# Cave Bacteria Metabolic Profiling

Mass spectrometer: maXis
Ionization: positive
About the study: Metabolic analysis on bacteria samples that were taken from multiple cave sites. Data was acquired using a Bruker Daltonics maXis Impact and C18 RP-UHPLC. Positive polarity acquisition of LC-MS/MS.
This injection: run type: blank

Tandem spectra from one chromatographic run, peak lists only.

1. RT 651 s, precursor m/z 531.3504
{"msms": {"186.224": 300, "200.238": 566, "256.300": 693, "270.316": 999, "271.322": 401, "298.347": 480, "299.349": 108, "439.057": 84, "496.129": 90, "531.350": 875}}

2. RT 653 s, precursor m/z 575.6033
{"msms": {"130.159": 85, "130.163": 50, "200.238": 116, "228.270": 172, "242.284": 65, "270.316": 999, "271.320": 232, "298.347": 91, "408.178": 43, "483.368": 36}}

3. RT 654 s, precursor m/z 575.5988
{"msms": {"70.994": 33, "130.162": 66, "199.183": 31, "200.239": 139, "201.241": 33, "228.269": 178, "270.248": 42, "270.316": 999, "271.319": 220, "298.341": 58}}

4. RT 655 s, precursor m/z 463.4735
{"msms": {"116.145": 74, "186.220": 57, "200.238": 999, "201.242": 209, "228.267": 538, "229.270": 132, "270.318": 85, "271.327": 67, "298.349": 138, "299.350": 60}}

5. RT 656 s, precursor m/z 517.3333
{"msms": {"172.203": 202, "200.237": 921, "201.242": 174, "242.284": 457, "243.285": 171, "270.316": 515, "271.321": 257, "284.331": 197, "515.331": 174, "517.335": 999}}

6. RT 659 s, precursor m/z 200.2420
{"msms": {"114.128": 17, "115.131": 5, "116.144": 225, "117.147": 19, "200.239": 999}}

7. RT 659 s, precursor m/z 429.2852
{"msms": {"130.152": 82, "159.194": 75, "169.030": 68, "191.103": 62, "200.238": 372, "201.239": 77, "287.989": 66, "320.262": 67, "383.265": 108, "429.284": 999}}

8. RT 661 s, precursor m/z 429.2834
{"msms": {"126.092": 80, "144.170": 96, "163.108": 70, "172.208": 70, "199.901": 92, "200.238": 251, "270.312": 131, "275.056": 84, "293.289": 88, "429.280": 999}}

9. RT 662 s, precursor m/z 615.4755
{"msms": {"115.065": 24, "177.113": 30, "177.981": 21, "186.226": 22, "200.238": 124, "270.316": 999, "271.320": 261, "272.325": 50, "427.152": 22}}

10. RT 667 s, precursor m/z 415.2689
{"msms": {"130.159": 155, "153.011": 101, "155.192": 100, "195.072": 119, "200.238": 999, "201.237": 224, "270.315": 177, "305.127": 108, "340.177": 103, "415.263": 384}}

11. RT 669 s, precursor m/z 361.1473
{"msms": {"107.956": 128, "116.148": 81, "128.148": 111, "167.077": 92, "200.237": 999, "201.235": 162, "270.320": 89, "304.120": 86, "359.302": 84, "361.144": 134}}

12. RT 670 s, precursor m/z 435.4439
{"msms": {"116.143": 23, "200.239": 999, "201.241": 150, "270.316": 159, "271.319": 23}}

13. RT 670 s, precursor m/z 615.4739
{"msms": {"200.239": 127, "201.241": 34, "231.119": 23, "245.052": 20, "266.113": 21, "268.261": 20, "270.316": 999, "271.319": 201, "272.320": 46, "613.350": 24}}

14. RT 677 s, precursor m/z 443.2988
{"msms": {"144.179": 70, "147.915": 65, "163.904": 75, "173.222": 80, "185.016": 92, "200.238": 754, "201.240": 149, "326.025": 65, "397.280": 67, "443.300": 999}}

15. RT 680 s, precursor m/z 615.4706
{"msms": {"70.064": 23, "186.221": 32, "200.235": 115, "201.237": 53, "270.008": 20, "270.315": 999, "271.318": 174, "271.751": 22, "272.323": 31}}

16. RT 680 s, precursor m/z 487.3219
{"msms": {"122.970": 91, "144.173": 95, "145.187": 84, "200.237": 962, "201.242": 178, "228.265": 138, "256.302": 114, "270.316": 310, "271.324": 81, "487.319": 999}}

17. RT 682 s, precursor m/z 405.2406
{"msms": {"128.139": 47, "130.159": 999, "131.163": 98, "144.171": 96, "200.238": 430, "201.241": 104, "229.104": 47, "242.286": 271, "243.282": 68, "270.314": 117}}

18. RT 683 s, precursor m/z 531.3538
{"msms": {"184.206": 62, "200.236": 280, "228.270": 47, "242.288": 70, "256.300": 124, "270.315": 999, "271.318": 207, "289.078": 48, "298.342": 253, "531.346": 510}}

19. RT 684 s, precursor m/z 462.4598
{"msms": {"116.144": 54, "130.157": 37, "200.237": 999, "201.196": 25, "201.241": 194, "228.267": 180, "256.293": 31, "270.314": 143, "271.316": 66, "298.349": 48}}

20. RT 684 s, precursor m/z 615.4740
{"msms": {"138.933": 21, "186.225": 33, "200.239": 120, "202.246": 21, "244.985": 23, "270.315": 999, "271.317": 227, "272.332": 35}}

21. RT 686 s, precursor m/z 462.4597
{"msms": {"186.219": 33, "200.238": 999, "201.241": 194, "228.269": 176, "229.269": 64, "270.217": 23, "270.316": 111, "271.319": 76, "298.349": 28, "460.301": 32}}

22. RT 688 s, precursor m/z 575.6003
{"msms": {"200.237": 257, "228.270": 111, "229.246": 49, "229.276": 50, "242.281": 79, "270.176": 41, "270.315": 999, "271.319": 273, "298.344": 58, "299.354": 49}}

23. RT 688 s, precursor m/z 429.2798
{"msms": {"100.077": 107, "116.142": 85, "130.162": 92, "200.237": 98, "251.078": 99, "253.996": 90, "269.776": 88, "270.323": 85, "427.266": 93, "429.282": 999}}

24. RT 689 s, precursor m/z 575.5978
{"msms": {"200.238": 170, "201.243": 55, "228.267": 145, "229.276": 46, "242.290": 66, "270.316": 999, "271.318": 230, "272.326": 107, "298.346": 89, "299.347": 61}}

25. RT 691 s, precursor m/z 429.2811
{"msms": {"130.162": 98, "200.239": 205, "201.241": 127, "242.284": 70, "258.992": 75, "270.323": 67, "355.186": 79, "397.316": 69, "427.349": 94, "429.281": 999}}

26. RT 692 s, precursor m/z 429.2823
{"msms": {"85.105": 87, "107.093": 123, "116.140": 92, "131.004": 92, "167.099": 100, "171.015": 98, "200.239": 497, "312.809": 92, "372.251": 89, "429.280": 999}}

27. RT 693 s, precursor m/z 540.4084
{"msms": {"200.238": 999, "201.242": 205, "252.927": 82, "270.316": 372, "295.806": 77, "327.198": 81, "336.176": 86, "384.145": 79, "441.815": 97, "443.835": 83}}

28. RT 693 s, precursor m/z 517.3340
{"msms": {"98.923": 84, "144.174": 78, "172.209": 128, "200.239": 240, "201.242": 137, "242.287": 238, "256.296": 171, "270.314": 298, "271.317": 127, "517.335": 999}}

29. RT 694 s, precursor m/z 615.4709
{"msms": {"133.062": 24, "186.224": 29, "200.238": 138, "256.314": 25, "270.315": 999, "271.319": 191, "272.326": 40}}

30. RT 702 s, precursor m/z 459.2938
{"msms": {"133.078": 34, "145.188": 33, "184.207": 35, "200.237": 999, "201.241": 123, "235.110": 34, "270.316": 183, "271.324": 53, "457.349": 40, "459.289": 200}}

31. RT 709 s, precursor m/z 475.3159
{"msms": {"116.144": 25, "130.156": 24, "186.222": 22, "200.236": 999, "201.239": 172, "202.242": 23, "242.282": 126, "270.316": 58, "473.307": 150}}

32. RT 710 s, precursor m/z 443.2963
{"msms": {"116.138": 90, "130.159": 155, "172.047": 105, "200.236": 554, "201.242": 172, "229.046": 90, "258.306": 85, "272.321": 90, "398.296": 95, "443.294": 999}}

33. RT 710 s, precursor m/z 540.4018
{"msms": {"130.167": 110, "186.222": 102, "200.238": 999, "203.122": 102, "228.264": 145, "256.302": 103, "270.308": 400, "305.152": 106, "441.135": 105, "441.806": 148}}

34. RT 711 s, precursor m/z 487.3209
{"msms": {"144.178": 112, "200.236": 999, "201.237": 164, "228.271": 53, "256.299": 54, "270.320": 200, "271.320": 68, "476.221": 45, "485.339": 56, "487.319": 768}}

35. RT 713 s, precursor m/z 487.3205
{"msms": {"144.175": 101, "200.236": 999, "201.237": 215, "202.245": 98, "214.249": 56, "242.278": 83, "256.300": 106, "270.314": 421, "271.320": 97, "487.320": 645}}

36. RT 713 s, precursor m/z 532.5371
{"msms": {"186.221": 52, "200.237": 206, "201.239": 126, "256.296": 65, "270.314": 999, "271.233": 31, "271.316": 298, "272.319": 38, "298.347": 166, "299.346": 62}}

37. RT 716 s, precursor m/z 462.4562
{"msms": {"200.236": 999, "201.237": 166, "228.265": 65, "270.313": 147, "271.318": 28, "459.285": 21, "460.291": 23}}

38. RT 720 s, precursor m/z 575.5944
{"msms": {"60.925": 38, "184.211": 39, "186.218": 51, "200.236": 113, "201.244": 40, "228.265": 75, "229.272": 63, "270.313": 999, "271.315": 198, "314.305": 34}}

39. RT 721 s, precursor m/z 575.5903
{"msms": {"177.121": 49, "185.233": 46, "200.236": 245, "201.242": 55, "228.266": 162, "242.292": 63, "270.312": 999, "271.316": 258, "272.318": 56, "298.338": 53}}

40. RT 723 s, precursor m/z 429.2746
{"msms": {"58.035": 96, "177.126": 96, "200.236": 221, "201.244": 168, "202.233": 121, "242.279": 96, "324.332": 100, "386.213": 102, "427.324": 98, "429.276": 999}}

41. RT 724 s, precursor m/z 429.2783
{"msms": {"130.156": 120, "156.179": 68, "162.183": 66, "185.089": 77, "200.235": 160, "201.243": 165, "228.071": 77, "270.313": 143, "383.106": 67, "429.277": 999}}

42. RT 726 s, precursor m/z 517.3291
{"msms": {"172.210": 185, "200.235": 848, "201.239": 259, "228.268": 135, "242.282": 202, "257.291": 144, "270.310": 374, "271.317": 122, "284.325": 117, "517.327": 999}}

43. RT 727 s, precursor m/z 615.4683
{"msms": {"89.062": 27, "160.963": 23, "186.218": 30, "200.238": 117, "270.313": 999, "271.316": 236, "272.322": 47}}

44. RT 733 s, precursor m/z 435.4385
{"msms": {"116.142": 24, "200.236": 999, "201.240": 164, "270.312": 111, "271.318": 23}}

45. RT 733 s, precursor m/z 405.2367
{"msms": {"128.147": 128, "130.033": 100, "130.115": 100, "130.159": 999, "131.165": 182, "173.204": 117, "200.237": 612, "242.279": 152, "260.164": 105, "270.310": 298}}

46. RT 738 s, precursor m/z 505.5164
{"msms": {"186.221": 72, "200.236": 123, "201.238": 29, "242.283": 42, "270.313": 999, "271.316": 219, "503.315": 25}}

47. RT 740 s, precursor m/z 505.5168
{"msms": {"186.220": 22, "200.236": 112, "228.265": 22, "270.313": 999, "271.317": 217, "503.312": 22}}

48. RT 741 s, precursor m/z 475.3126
{"msms": {"116.143": 44, "130.160": 50, "200.236": 999, "201.239": 142, "202.241": 34, "242.279": 99, "243.282": 22, "270.311": 36, "473.299": 119}}

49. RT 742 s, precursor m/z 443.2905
{"msms": {"130.153": 102, "184.206": 79, "200.087": 80, "200.236": 999, "201.237": 283, "270.306": 91, "352.154": 79, "386.709": 77, "441.182": 79, "443.292": 949}}

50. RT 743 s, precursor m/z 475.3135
{"msms": {"117.146": 27, "130.157": 46, "158.189": 24, "200.235": 999, "201.239": 155, "242.283": 85, "243.288": 31, "270.311": 32, "473.303": 130}}

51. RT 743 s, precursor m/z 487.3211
{"msms": {"144.175": 56, "200.236": 999, "201.239": 247, "221.920": 43, "228.271": 82, "270.314": 309, "271.318": 70, "298.340": 47, "441.305": 45, "487.318": 673}}

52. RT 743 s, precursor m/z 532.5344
{"msms": {"186.218": 31, "200.236": 232, "256.297": 67, "270.232": 28, "270.313": 999, "271.317": 303, "272.322": 34, "298.345": 84, "299.348": 30, "529.371": 29}}

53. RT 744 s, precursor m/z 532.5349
{"msms": {"184.201": 29, "186.218": 64, "200.236": 150, "201.244": 34, "256.298": 72, "270.313": 999, "271.315": 205, "272.316": 32, "298.345": 70, "299.346": 32}}

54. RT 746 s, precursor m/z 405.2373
{"msms": {"101.944": 50, "104.063": 50, "130.157": 999, "131.165": 95, "185.024": 59, "186.224": 65, "200.236": 376, "201.240": 119, "242.275": 127, "270.312": 84}}

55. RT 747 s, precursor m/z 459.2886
{"msms": {"116.140": 40, "123.139": 23, "130.159": 42, "151.131": 24, "156.040": 23, "200.236": 999, "201.235": 134, "270.312": 150, "457.324": 32, "459.283": 130}}

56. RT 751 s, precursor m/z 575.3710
{"msms": {"200.236": 274, "201.243": 63, "228.266": 220, "229.275": 122, "270.188": 77, "270.313": 999, "271.315": 284, "298.349": 97, "299.341": 117, "575.372": 503}}

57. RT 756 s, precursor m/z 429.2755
{"msms": {"158.201": 62, "184.198": 68, "194.041": 67, "197.062": 66, "198.933": 69, "200.234": 214, "270.299": 61, "324.339": 61, "383.267": 77, "429.276": 999}}

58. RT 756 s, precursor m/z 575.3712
{"msms": {"130.158": 100, "186.219": 90, "200.235": 289, "228.265": 272, "242.279": 102, "243.285": 83, "256.298": 77, "270.312": 999, "271.317": 196, "575.371": 524}}

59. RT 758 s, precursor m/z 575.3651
{"msms": {"186.221": 69, "200.237": 400, "201.235": 113, "228.268": 340, "229.269": 95, "242.275": 99, "270.313": 999, "270.967": 81, "271.314": 135, "298.352": 87}}

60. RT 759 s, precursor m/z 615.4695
{"msms": {"130.160": 36, "186.220": 30, "200.045": 27, "200.235": 119, "201.234": 26, "269.868": 23, "270.208": 23, "270.313": 999, "271.316": 175, "273.261": 30}}

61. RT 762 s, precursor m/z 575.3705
{"msms": {"200.235": 233, "201.237": 121, "228.266": 395, "229.267": 71, "242.284": 89, "270.313": 999, "271.316": 191, "298.322": 65, "298.355": 77, "575.369": 331}}

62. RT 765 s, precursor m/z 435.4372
{"msms": {"116.143": 39, "200.236": 999, "201.239": 127, "202.239": 21, "270.315": 102, "271.322": 21}}

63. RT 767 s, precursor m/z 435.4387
{"msms": {"116.142": 39, "200.236": 999, "201.239": 147, "270.312": 113, "271.319": 39}}

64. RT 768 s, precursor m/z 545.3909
{"msms": {"200.236": 999, "201.240": 173, "270.312": 166, "271.313": 41}}

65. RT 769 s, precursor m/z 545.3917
{"msms": {"200.236": 999, "201.239": 182, "270.312": 182, "271.317": 31}}

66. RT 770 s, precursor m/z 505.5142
{"msms": {"186.220": 40, "200.235": 191, "201.236": 35, "228.264": 47, "242.280": 110, "243.285": 32, "270.313": 999, "271.315": 275, "272.324": 21, "503.315": 100}}

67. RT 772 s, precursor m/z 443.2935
{"msms": {"102.123": 71, "159.192": 66, "172.115": 66, "200.235": 889, "201.237": 272, "270.309": 79, "332.672": 66, "367.347": 70, "400.058": 64, "443.289": 999}}

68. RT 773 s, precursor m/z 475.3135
{"msms": {"116.143": 33, "130.159": 27, "186.216": 23, "200.236": 999, "201.239": 169, "242.283": 82, "473.302": 116}}

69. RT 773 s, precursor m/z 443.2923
{"msms": {"116.143": 96, "172.203": 115, "200.235": 816, "201.239": 137, "270.310": 78, "313.171": 88, "337.201": 91, "338.842": 80, "348.222": 79, "443.290": 999}}

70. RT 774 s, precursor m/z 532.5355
{"msms": {"184.199": 31, "186.223": 59, "200.236": 146, "201.239": 42, "242.285": 30, "256.298": 38, "270.313": 999, "271.317": 190, "272.320": 39, "298.344": 44}}

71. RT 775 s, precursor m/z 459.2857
{"msms": {"116.142": 41, "200.236": 999, "201.240": 80, "242.283": 21, "270.312": 118, "459.290": 138}}

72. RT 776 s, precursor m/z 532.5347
{"msms": {"186.219": 51, "187.218": 26, "200.236": 120, "201.239": 24, "242.284": 33, "256.295": 59, "270.313": 999, "271.315": 178, "298.342": 33}}

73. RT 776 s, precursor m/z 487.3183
{"msms": {"63.086": 43, "198.774": 41, "200.234": 999, "201.240": 124, "228.266": 125, "256.299": 58, "259.776": 40, "270.312": 261, "483.206": 37, "487.318": 397}}

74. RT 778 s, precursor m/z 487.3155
{"msms": {"144.173": 107, "172.201": 51, "200.236": 999, "201.239": 371, "228.268": 81, "256.286": 63, "270.314": 220, "271.316": 96, "298.344": 51, "487.318": 629}}

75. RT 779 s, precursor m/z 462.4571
{"msms": {"116.145": 21, "200.236": 999, "201.239": 173, "228.267": 32, "270.314": 128}}

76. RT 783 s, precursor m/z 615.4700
{"msms": {"186.222": 21, "200.236": 125, "270.313": 999, "271.252": 23, "271.317": 261, "272.318": 29, "272.335": 25}}

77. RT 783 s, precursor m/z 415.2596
{"msms": {"130.161": 67, "131.160": 61, "140.003": 70, "144.170": 56, "172.955": 78, "200.236": 999, "201.238": 166, "214.256": 59, "350.191": 56, "415.262": 337}}

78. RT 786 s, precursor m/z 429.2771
{"msms": {"117.962": 98, "131.162": 71, "144.173": 61, "147.039": 65, "157.028": 83, "186.230": 74, "200.236": 299, "259.824": 70, "385.674": 65, "429.276": 999}}

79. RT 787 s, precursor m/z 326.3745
{"msms": {"100.959": 186, "102.123": 242, "200.237": 246, "202.865": 160, "214.255": 354, "220.871": 156, "242.286": 190, "244.262": 130, "282.049": 134, "326.375": 999}}

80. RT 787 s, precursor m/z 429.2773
{"msms": {"128.134": 112, "186.219": 89, "200.237": 379, "201.239": 166, "202.247": 89, "242.290": 81, "318.169": 83, "415.856": 86, "427.283": 156, "429.275": 999}}

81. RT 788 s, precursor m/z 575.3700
{"msms": {"79.053": 88, "116.145": 71, "200.236": 404, "201.236": 107, "228.265": 321, "229.264": 73, "270.312": 999, "271.316": 143, "299.343": 77, "575.367": 484}}

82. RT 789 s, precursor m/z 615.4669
{"msms": {"186.219": 32, "200.236": 125, "201.237": 34, "270.313": 999, "271.317": 271, "272.315": 24}}

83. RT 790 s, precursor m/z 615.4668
{"msms": {"102.129": 24, "186.230": 30, "200.238": 115, "267.805": 22, "268.743": 23, "270.179": 21, "270.313": 999, "271.033": 27, "271.315": 286, "272.315": 50}}

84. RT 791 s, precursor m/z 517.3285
{"msms": {"130.162": 78, "172.203": 166, "200.235": 514, "201.238": 189, "228.264": 279, "242.284": 336, "256.295": 229, "270.312": 282, "271.319": 102, "517.328": 999}}

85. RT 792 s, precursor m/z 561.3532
{"msms": {"200.237": 676, "201.237": 94, "270.312": 482, "271.316": 226, "272.324": 155, "298.346": 308, "398.783": 119, "437.850": 114, "495.832": 119, "561.355": 999}}

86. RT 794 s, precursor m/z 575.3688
{"msms": {"200.235": 387, "228.264": 323, "229.272": 75, "242.282": 149, "270.314": 999, "271.314": 144, "273.058": 66, "298.347": 152, "314.305": 69, "575.367": 539}}

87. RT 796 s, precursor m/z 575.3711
{"msms": {"149.073": 69, "200.237": 416, "201.238": 81, "228.266": 347, "229.273": 138, "242.270": 70, "270.311": 999, "271.315": 124, "298.343": 70, "575.368": 510}}

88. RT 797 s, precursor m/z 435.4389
{"msms": {"116.142": 31, "200.236": 999, "201.239": 115, "270.312": 105, "271.316": 28}}

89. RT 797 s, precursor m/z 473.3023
{"msms": {"116.141": 47, "130.161": 23, "200.236": 999, "201.239": 144, "270.317": 33, "473.302": 161}}

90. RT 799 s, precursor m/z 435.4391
{"msms": {"116.141": 24, "200.236": 999, "201.238": 190, "270.312": 108, "271.319": 22}}

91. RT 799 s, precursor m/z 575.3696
{"msms": {"200.238": 204, "201.236": 103, "202.244": 78, "228.266": 264, "256.297": 111, "270.314": 999, "271.314": 91, "283.125": 64, "298.346": 93, "575.371": 424}}

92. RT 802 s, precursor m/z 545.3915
{"msms": {"200.236": 999, "201.238": 146, "270.314": 154, "271.316": 51}}

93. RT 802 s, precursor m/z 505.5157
{"msms": {"186.220": 43, "187.221": 26, "200.235": 115, "228.268": 51, "229.272": 24, "242.281": 156, "270.312": 999, "271.316": 196, "272.316": 39, "503.311": 54}}

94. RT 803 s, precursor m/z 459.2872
{"msms": {"116.142": 29, "200.236": 999, "201.240": 44, "270.311": 134, "271.310": 22, "459.285": 117}}

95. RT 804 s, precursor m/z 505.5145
{"msms": {"158.191": 33, "186.218": 51, "200.236": 235, "201.237": 47, "228.264": 36, "242.282": 114, "270.313": 999, "271.314": 242, "272.320": 37, "503.312": 70}}

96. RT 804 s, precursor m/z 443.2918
{"msms": {"100.116": 83, "128.141": 96, "130.158": 105, "136.971": 94, "159.109": 96, "163.004": 82, "200.236": 815, "201.242": 230, "270.308": 118, "443.294": 999}}

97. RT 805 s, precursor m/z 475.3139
{"msms": {"116.144": 21, "130.158": 45, "200.236": 999, "201.240": 114, "202.241": 25, "242.282": 32, "270.309": 22, "473.301": 125, "475.312": 24}}

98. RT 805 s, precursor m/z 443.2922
{"msms": {"116.139": 93, "169.033": 91, "200.236": 604, "201.240": 203, "228.268": 128, "233.197": 89, "238.107": 87, "273.160": 91, "360.159": 85, "443.295": 999}}

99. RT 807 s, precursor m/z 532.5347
{"msms": {"186.221": 22, "200.235": 149, "201.239": 64, "256.296": 43, "270.313": 999, "271.316": 346, "272.319": 52, "298.342": 30}}

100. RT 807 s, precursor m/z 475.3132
{"msms": {"116.144": 25, "130.157": 28, "200.236": 999, "201.240": 183, "242.281": 61, "270.310": 23, "473.304": 160}}

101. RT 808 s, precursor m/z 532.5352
{"msms": {"184.198": 38, "186.220": 39, "200.236": 146, "201.240": 44, "256.295": 59, "270.313": 999, "271.316": 262, "272.322": 20, "298.340": 25}}

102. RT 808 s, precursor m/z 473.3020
{"msms": {"116.140": 45, "130.156": 30, "200.236": 999, "201.242": 113, "270.310": 52, "473.301": 220}}

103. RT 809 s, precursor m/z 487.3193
{"msms": {"57.907": 44, "116.140": 63, "144.174": 153, "172.201": 44, "200.235": 999, "201.239": 172, "228.267": 131, "270.315": 205, "271.316": 58, "487.321": 445}}

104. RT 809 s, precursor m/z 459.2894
{"msms": {"116.143": 33, "186.220": 33, "200.235": 999, "201.238": 34, "270.313": 114, "459.291": 113}}

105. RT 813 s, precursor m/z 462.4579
{"msms": {"116.144": 24, "200.236": 999, "201.239": 140, "228.263": 21, "270.312": 111, "271.314": 25}}

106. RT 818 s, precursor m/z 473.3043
{"msms": {"116.147": 20, "130.157": 47, "200.236": 999, "201.237": 150, "242.286": 24, "270.313": 49, "473.303": 196}}

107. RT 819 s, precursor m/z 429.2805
{"msms": {"144.168": 76, "159.197": 108, "185.842": 91, "200.236": 168, "214.949": 74, "246.083": 71, "270.316": 67, "273.183": 66, "395.112": 67, "429.278": 999}}

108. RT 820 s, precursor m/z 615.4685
{"msms": {"200.236": 112, "270.312": 999, "271.316": 207}}

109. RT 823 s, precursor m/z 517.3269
{"msms": {"145.182": 71, "200.234": 644, "201.239": 141, "242.283": 342, "255.949": 66, "256.297": 295, "270.312": 309, "271.317": 64, "456.814": 75, "517.330": 999}}

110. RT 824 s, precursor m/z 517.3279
{"msms": {"172.203": 217, "185.009": 186, "200.238": 875, "201.237": 175, "228.266": 180, "242.281": 393, "256.305": 464, "270.314": 399, "271.310": 142, "517.331": 999}}

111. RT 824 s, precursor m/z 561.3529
{"msms": {"186.216": 105, "200.235": 377, "201.240": 133, "254.225": 106, "256.297": 238, "257.294": 111, "270.313": 396, "271.316": 297, "298.341": 436, "561.349": 999}}

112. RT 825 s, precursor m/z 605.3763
{"msms": {"130.160": 131, "200.236": 450, "256.302": 146, "257.301": 251, "270.310": 999, "271.314": 253, "284.320": 116, "298.345": 122, "431.451": 118, "605.378": 896}}

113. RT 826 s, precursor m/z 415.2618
{"msms": {"76.904": 78, "129.153": 92, "130.159": 157, "146.115": 73, "165.094": 66, "200.236": 999, "201.240": 143, "228.267": 66, "371.232": 87, "415.258": 259}}

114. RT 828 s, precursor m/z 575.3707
{"msms": {"174.924": 49, "200.235": 231, "201.241": 67, "228.267": 143, "229.270": 87, "242.277": 63, "270.313": 999, "271.314": 200, "299.347": 55, "575.369": 601}}

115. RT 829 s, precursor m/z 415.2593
{"msms": {"91.053": 42, "101.995": 55, "125.065": 52, "130.158": 125, "157.893": 38, "200.236": 999, "201.235": 71, "338.151": 42, "369.250": 38, "415.258": 312}}

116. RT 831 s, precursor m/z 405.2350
{"msms": {"67.887": 93, "71.912": 95, "100.108": 75, "130.158": 999, "144.172": 75, "197.802": 95, "200.236": 594, "201.234": 194, "284.096": 78, "291.266": 83}}

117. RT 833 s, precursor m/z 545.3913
{"msms": {"200.236": 999, "201.239": 157, "270.313": 140, "271.317": 30}}

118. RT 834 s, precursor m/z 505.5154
{"msms": {"102.128": 26, "186.223": 27, "200.236": 127, "201.237": 54, "228.270": 24, "242.283": 90, "243.287": 45, "270.313": 999, "271.315": 201, "503.313": 46}}
